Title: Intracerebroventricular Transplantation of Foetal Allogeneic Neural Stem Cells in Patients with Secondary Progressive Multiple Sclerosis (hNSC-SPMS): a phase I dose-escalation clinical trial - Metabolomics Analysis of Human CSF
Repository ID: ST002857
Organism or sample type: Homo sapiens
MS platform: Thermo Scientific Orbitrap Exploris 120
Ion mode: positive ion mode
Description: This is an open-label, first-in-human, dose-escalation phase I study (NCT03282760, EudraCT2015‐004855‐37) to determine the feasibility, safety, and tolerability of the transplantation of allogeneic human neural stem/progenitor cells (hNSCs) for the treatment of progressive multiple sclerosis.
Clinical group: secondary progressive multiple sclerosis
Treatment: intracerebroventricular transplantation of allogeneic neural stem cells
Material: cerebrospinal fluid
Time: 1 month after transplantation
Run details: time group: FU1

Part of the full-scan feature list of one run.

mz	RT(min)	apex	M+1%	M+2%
294.9390	2.80	5.0e5	-	-
391.0912	2.80	4.9e5	23	22
876.5708	2.80	4.8e5	45	15
473.1151	2.80	4.4e5	31	23
725.5575	2.80	4.2e5	-	-
816.5887	2.80	4.0e5	52	-
872.5395	2.80	4.0e5	49	-
467.1240	2.80	3.7e5	19	-
171.9430	2.80	3.6e5	-	-
754.5363	2.80	3.4e5	48	-
856.5829	2.80	3.3e5	49	30
874.5553	2.80	3.3e5	44	-
790.5730	2.80	3.2e5	-	-
916.5270	2.80	2.7e5	36	-
270.9777	2.80	2.4e5	-	-
73.0466	2.80	2.3e5	-	-
900.5707	2.80	2.0e5	63	25
756.5541	2.80	2.0e5	48	-
182.9851	2.80	1.7e5	-	-
764.5577	2.80	1.7e5	45	-
778.5363	2.80	1.6e5	-	-
498.9014	2.80	1.6e5	-	-
833.6518	2.80	1.5e5	37	-
173.9412	2.80	1.5e5	-	-
751.5728	2.80	1.2e5	49	-
807.6354	2.80	1.1e5	-	-
753.5888	2.80	1.1e5	37	-
382.0445	2.80	9.9e4	-	-
431.0682	2.80	9.8e4	-	-
357.1472	2.80	9.2e4	-	-
566.8890	2.80	8.5e4	-	-
503.1622	2.80	8.5e4	-	-
854.5680	2.80	8.3e4	48	-
261.1308	2.80	8.2e4	-	-
535.1704	2.80	7.6e4	-	-
373.0807	2.80	7.5e4	-	-
414.1073	2.80	7.1e4	-	-
812.6728	2.80	6.8e4	-	-
835.6669	2.80	6.0e4	-	-
132.9874	2.80	5.9e4	-	-
822.5241	2.80	5.3e4	-	-
840.5880	2.80	5.2e4	-	-
842.6030	2.80	5.1e4	-	-
769.5937	2.80	1.2e5	-	-
896.5402	2.80	7.2e4	-	-
383.2042	2.81	5.2e4	-	-
482.4054	2.81	5.3e5	25	-
526.4316	2.81	3.2e5	25	-
807.0688	2.81	2.8e5	-	-
795.0694	2.82	3.1e5	77	-
716.2298	2.82	2.7e5	65	49
793.5587	2.82	2.7e5	-	-
792.5519	2.82	2.4e5	-	-
505.0870	2.82	2.3e5	30	-
871.1812	2.82	2.1e5	79	87
783.0690	2.82	2.0e5	-	-
819.5740	2.82	1.7e5	93	-
821.0849	2.82	1.2e5	-	-
879.2838	2.82	1.1e5	-	-
805.0542	2.82	6.2e4	-	-
695.0963	2.82	6.0e4	-	-
711.1280	2.82	5.6e4	63	-
293.2088	2.82	5.3e4	-	-
140.0683	2.82	3.3e5	-	-
781.1895	2.82	1.3e5	61	39
709.1486	2.82	6.4e4	-	-
817.5593	2.82	6.0e4	-	-
451.3396	2.82	5.5e4	-	-
124.0871	2.83	5.4e5	-	-
113.0711	2.83	4.6e5	-	-
239.2370	2.83	1.8e5	-	-
635.1300	2.83	1.6e5	59	46
234.1319	2.83	1.5e5	-	-
768.5522	2.83	7.3e4	-	-
427.2207	2.83	6.0e4	-	-
82.0481	2.83	5.9e4	-	-
773.0741	2.83	5.0e5	58	30
425.2875	2.83	4.1e5	22	-
785.1466	2.83	3.0e5	55	45
782.0613	2.83	2.6e5	-	-
781.0534	2.83	2.3e5	-	-
808.0763	2.83	2.0e5	55	-
905.0797	2.83	1.2e5	70	-
353.2662	2.83	1.1e5	-	-
819.0694	2.83	1.0e5	-	-
727.1234	2.83	9.1e4	63	44
794.5672	2.84	4.5e5	-	-
703.2144	2.84	2.2e5	65	-
793.0537	2.84	1.9e5	-	-
356.2851	2.84	1.9e5	-	-
806.0611	2.84	1.4e5	-	-
598.1484	2.84	1.3e5	42	-
878.2840	2.84	1.1e5	-	-
445.3407	2.84	7.4e4	-	-
780.1914	2.84	6.6e4	-	-
350.3265	2.84	2.3e5	-	-
343.2859	2.84	8.0e4	-	-
770.1168	2.84	6.7e4	-	-
651.1255	2.84	5.4e4	-	-
438.3791	2.84	5.7e5	30	-
394.3528	2.84	4.9e5	24	-
785.0840	2.84	6.6e4	-	-
167.0550	2.85	4.1e5	-	-
377.3263	2.85	1.2e5	-	-
322.0778	2.85	5.3e5	-	-
298.0818	2.86	7.0e5	-	-
308.0258	2.86	5.4e5	-	-
150.0444	2.86	2.9e5	-	-
207.0326	2.86	2.7e5	-	-
300.0611	2.86	2.5e5	-	-
191.0710	2.86	2.5e5	-	-
241.0742	2.86	2.4e5	-	-
250.0557	2.86	1.9e5	-	-
341.0538	2.86	1.7e5	-	-
177.0397	2.86	9.5e5	-	-
249.0585	2.86	3.0e5	-	-
568.1917	2.86	2.4e5	-	-
282.0512	2.86	2.3e5	-	-
169.0521	2.86	2.1e5	-	-
536.1675	2.86	1.6e5	-	-
225.0428	2.86	1.4e5	-	-
355.2820	2.87	8.8e5	-	-
544.1094	2.87	7.5e5	-	-
73.0464	2.87	5.1e5	-	-
283.0485	2.87	2.3e5	-	-
301.0586	2.87	1.9e5	-	-
147.0663	2.87	1.9e5	-	-
224.0634	2.87	9.6e5	-	-
543.1018	2.87	4.6e5	-	-
299.0794	2.87	3.7e5	-	-
546.1040	2.87	2.6e5	-	-
357.0733	2.87	2.0e5	-	-
158.0963	2.87	1.4e5	-	-
315.0930	2.88	5.7e5	-	-
168.0549	2.88	3.6e5	-	-
102.1279	2.88	3.1e5	-	-
542.1203	2.88	1.6e5	-	-
69.0446	2.88	1.5e5	-	-
540.1247	2.88	7.0e5	-	-
103.9555	2.88	6.9e5	-	-
851.2520	2.88	6.4e5	-	-
709.1487	2.88	4.8e5	-	-
224.0634	2.88	4.4e5	-	-
795.5734	2.88	4.1e5	-	-
781.0530	2.88	3.9e5	76	-
853.2509	2.88	3.3e5	54	-
523.0972	2.88	3.2e5	-	-
793.5587	2.88	2.9e5	-	-
352.3211	2.88	2.6e5	-	-
465.1271	2.88	2.5e5	-	-
809.0843	2.88	2.4e5	-	-
792.5517	2.88	2.3e5	73	-
820.0762	2.88	1.9e5	127	-
872.5388	2.88	1.9e5	-	-
709.1688	2.88	1.8e5	45	-
788.5570	2.88	1.4e5	-	-
816.5883	2.89	3.3e5	-	-
807.0682	2.89	3.2e5	-	-
727.1231	2.89	2.5e5	-	-
711.1278	2.89	2.4e5	-	-
856.5838	2.89	2.4e5	-	-
790.5729	2.89	2.4e5	-	-
411.0939	2.89	2.4e5	-	-
754.5365	2.89	2.3e5	-	-
781.1878	2.89	2.3e5	-	-
919.1517	2.89	2.1e5	32	-
829.5564	2.89	1.6e5	-	-
918.1537	2.89	1.6e5	-	-
913.1982	2.89	1.6e5	-	-
811.6692	2.89	1.5e5	-	-
912.1977	2.89	1.4e5	-	-
818.6030	2.89	1.4e5	-	-
783.1875	2.89	9.8e4	-	-
733.5578	2.89	8.1e4	-	-
845.1131	2.89	5.2e5	81	57
849.1092	2.89	8.7e4	-	-
67.0415	2.90	5.9e4	-	-
254.6452	2.90	6.4e4	-	-
917.5313	2.90	6.3e4	-	-
171.9430	2.90	5.9e4	-	-
188.0004	2.90	5.1e4	-	-
239.2370	2.91	2.3e5	20	-
683.5436	2.91	2.2e5	-	-
421.2538	2.91	1.6e5	-	-
234.1319	2.91	1.8e5	22	-
358.2438	2.91	1.6e5	40	-
348.3110	2.91	6.6e4	-	-
829.0619	2.92	5.5e4	-	-
140.0683	2.92	3.0e5	-	-
727.1229	2.92	2.3e5	56	37
447.0996	2.92	1.5e5	38	-
651.1251	2.92	6.6e4	-	-
105.9536	2.93	3.8e5	-	-
799.1624	2.93	3.3e5	66	51
635.1298	2.93	1.9e5	61	35
785.1466	2.93	1.8e5	62	57
781.1891	2.93	1.5e5	52	46
356.0691	2.93	1.0e5	-	-
725.1229	2.93	8.7e4	-	-
669.1564	2.93	4.3e5	54	41
